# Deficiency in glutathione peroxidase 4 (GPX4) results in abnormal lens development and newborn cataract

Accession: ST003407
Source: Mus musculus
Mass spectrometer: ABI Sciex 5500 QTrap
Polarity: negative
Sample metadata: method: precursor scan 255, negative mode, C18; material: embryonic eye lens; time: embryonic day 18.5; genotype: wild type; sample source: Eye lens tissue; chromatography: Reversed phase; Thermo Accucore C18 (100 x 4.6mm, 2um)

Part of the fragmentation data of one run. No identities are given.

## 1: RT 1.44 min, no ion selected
322.81 68
334.20 11
342.14 79
359.04 100
381.12 66
396.15 13
404.00 42
467.00 21
606.20 11
806.71 8

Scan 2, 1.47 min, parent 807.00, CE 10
302.98 24
310.96 29
325.05 29
330.92 29
338.95 24
353.00 24
380.91 34
436.95 39
443.10 44
454.96 44
456.95 41
465.00 29
468.94 32
482.95 37
492.92 37
494.94 32
503.02 80
504.86 41
514.90 44
518.95 44
526.88 29
538.87 34
562.81 29
576.87 46
580.91 46
584.89 29
602.95 34
622.88 100
624.85 68
662.89 95
706.84 29
746.85 34
768.89 37
786.85 44
788.89 29
806.87 90

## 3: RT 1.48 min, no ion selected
315.00 90
319.21 60
335.00 13
341.40 80
359.00 100
377.82 30
382.60 20
398.00 20
595.18 33
768.00 13
779.14 40
804.29 10

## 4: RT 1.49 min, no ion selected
321.12 26
339.25 39
342.75 48
358.96 74
365.29 13
382.43 43
405.67 100
429.14 52

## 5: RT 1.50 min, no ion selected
358.86 100
390.60 18
395.67 79
448.40 18

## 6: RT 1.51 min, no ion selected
301.20 11
340.10 47
358.94 32
429.20 100
446.29 8

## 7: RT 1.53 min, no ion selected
303.40 25
314.64 21
320.50 100
342.00 17
358.80 50
397.00 100
402.60 25
428.71 12
446.50 17
474.00 50
533.00 50

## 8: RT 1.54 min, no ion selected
338.56 100
358.26 51
397.21 44
406.33 34
418.29 7
442.71 15
457.40 15
492.00 10

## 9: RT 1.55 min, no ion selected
359.60 33
391.00 100
402.88 33
442.00 44
532.20 22

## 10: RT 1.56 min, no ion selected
359.14 100
386.00 33

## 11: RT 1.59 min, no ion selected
302.71 50
322.00 67
358.60 100

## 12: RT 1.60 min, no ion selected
418.80 100

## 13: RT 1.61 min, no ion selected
315.00 80
396.00 100
428.43 67
979.00 60

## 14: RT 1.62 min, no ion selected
322.00 100
358.50 36
451.00 82

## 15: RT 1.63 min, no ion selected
361.00 100
379.57 67
414.75 100

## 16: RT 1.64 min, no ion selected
301.29 29
347.36 24
368.71 14
380.83 100
445.50 19
575.25 38

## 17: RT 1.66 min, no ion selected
303.25 50
338.29 19
349.40 38
359.00 94
418.50 100
457.00 75

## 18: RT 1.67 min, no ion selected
300.91 33
315.25 46
340.82 42
359.00 100
404.60 25
636.82 42

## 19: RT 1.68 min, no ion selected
302.50 33
322.60 100
340.43 83
348.00 33
362.60 50
406.00 50
778.50 17

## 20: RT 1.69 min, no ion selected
303.11 100
380.75 31
591.15 19

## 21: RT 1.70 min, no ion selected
331.00 60
359.00 100
380.43 67

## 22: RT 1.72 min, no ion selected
320.33 100
372.82 71
404.88 43

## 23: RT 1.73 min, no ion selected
322.29 12
406.69 54
451.33 100

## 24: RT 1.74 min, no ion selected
334.00 22
357.00 100
407.00 22

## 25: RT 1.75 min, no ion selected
318.20 38
334.00 38
371.40 29
378.29 14
383.40 57
419.00 100
442.80 19
453.25 38
478.60 29
483.80 19
607.40 29

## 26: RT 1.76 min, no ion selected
323.00 41
342.00 36
352.70 45
359.11 50
366.00 36
375.07 100
385.20 18
404.88 64
418.15 45

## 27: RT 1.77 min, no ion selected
304.60 86
359.73 86
402.00 19
460.00 100
493.00 43
526.40 29
532.50 10
669.00 19

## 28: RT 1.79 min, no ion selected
339.00 100
354.36 57
358.78 50
421.00 30
525.00 70

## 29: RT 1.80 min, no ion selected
321.33 27
340.72 100
358.79 73
384.25 31
513.43 38

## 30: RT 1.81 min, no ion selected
302.25 16
322.82 23
358.86 100
381.71 21
692.00 21
